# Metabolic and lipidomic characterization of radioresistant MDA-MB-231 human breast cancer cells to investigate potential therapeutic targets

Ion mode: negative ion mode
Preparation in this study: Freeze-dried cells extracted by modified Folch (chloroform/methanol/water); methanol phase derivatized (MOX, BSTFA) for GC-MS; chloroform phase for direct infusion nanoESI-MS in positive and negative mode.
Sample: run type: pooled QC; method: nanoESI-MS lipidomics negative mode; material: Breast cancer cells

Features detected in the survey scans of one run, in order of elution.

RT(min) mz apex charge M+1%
1.66 732.4 3.1e3 - -
1.66 784.4 4.8e3 - -
1.66 819.5 4.2e3 1 52
1.66 1087.6 2.9e3 - -
1.66 842.4 2.8e3 - -
1.66 509.1 7.5e3 - -
1.66 611.7 6.3e3 - -
1.66 577.9 5.8e3 - -
1.66 888.6 4.5e3 1 88
1.66 836.5 3.9e3 - -
1.66 844.4 3.3e3 - -
1.66 512.2 3.2e3 - -
1.67 540.1 3.4e3 - -
1.67 1061.7 3.4e3 - -
1.67 607.9 6.2e3 - -
1.67 551.1 3.9e3 - -
1.67 1086.0 3.2e3 - -
1.67 588.2 5.9e3 - -
1.67 607.3 5.4e3 - -
1.67 590.2 5.1e3 - -
1.67 783.8 5.0e3 - -
1.67 1040.2 3.1e3 1 97
1.67 1066.6 4.0e3 - -
1.67 819.4 3.9e3 - -
1.67 1038.4 3.9e3 - -
1.67 580.7 3.1e3 - -
1.67 570.3 2.8e3 - -
1.68 886.7 6.1e3 - -
1.68 808.8 5.6e3 - -
1.68 1064.5 3.9e3 - -
1.68 776.8 3.0e3 - -
1.68 582.3 6.3e3 - -
1.68 597.0 4.1e3 - -
1.68 744.6 3.1e3 - -
1.68 641.7 3.0e3 - -
1.68 609.8 7.1e3 - -
1.68 863.7 6.5e3 - -
1.68 580.2 5.5e3 - -
1.68 761.8 4.9e3 - -
1.68 508.7 4.7e3 - -
1.68 569.1 3.0e3 - -
1.68 598.0 3.8e3 - -
1.68 635.1 3.1e3 - -
1.68 811.5 2.9e3 - -
1.68 558.3 6.6e3 - -
1.68 592.1 5.4e3 - -
1.68 721.6 4.5e3 - -
1.69 718.6 6.4e3 - -
1.69 835.5 5.9e3 - -
1.69 540.2 4.4e3 1 33
1.69 832.8 3.6e3 - -
1.69 557.4 3.5e3 - -
1.69 632.4 3.3e3 - -
1.69 718.5 6.1e3 - -
1.69 567.3 4.0e3 - -
1.69 1039.3 3.4e3 - -
1.69 1036.2 3.0e3 1 89
1.69 552.7 2.8e3 - -
1.69 596.3 6.6e3 - -
1.69 807.0 5.2e3 - -
1.69 582.0 5.0e3 - -
1.69 835.3 4.3e3 - -
1.69 639.8 2.9e3 - -
1.69 637.0 2.9e3 - -
1.69 616.1 6.8e3 - -
1.69 618.1 4.7e3 - -
1.69 835.8 4.5e3 - -
1.69 614.1 4.3e3 1 63
1.69 1067.8 3.9e3 1 97
1.69 1037.5 3.5e3 - -
1.69 624.0 3.3e3 - -
1.69 884.6 3.0e3 - -
1.69 764.6 2.9e3 - -
1.69 587.6 5.7e3 - -
1.69 808.7 5.4e3 1 75
1.69 511.0 5.4e3 - -
1.69 757.9 5.3e3 1 73
1.69 576.1 5.3e3 - -
1.69 509.3 5.1e3 - -
1.69 560.4 4.6e3 - -
1.69 1013.7 3.3e3 - -
1.69 883.5 3.3e3 - -
1.69 624.1 3.0e3 - -
1.70 560.0 5.2e3 - -
1.70 634.3 4.3e3 - -
1.70 832.7 3.1e3 - -
1.70 820.4 3.0e3 - -
1.70 611.6 5.1e3 - -
1.70 614.1 4.3e3 1 62
1.70 1066.6 4.2e3 - -
1.70 749.7 3.5e3 - -
1.70 577.0 3.2e3 - -
1.70 1068.9 3.1e3 1 102
1.70 1039.4 3.0e3 - -
1.70 579.6 3.0e3 - -
1.70 1034.5 2.9e3 - -
1.70 577.7 5.2e3 1 53
1.70 784.0 4.9e3 - -
1.70 834.4 4.3e3 - -
1.70 722.7 3.1e3 - -
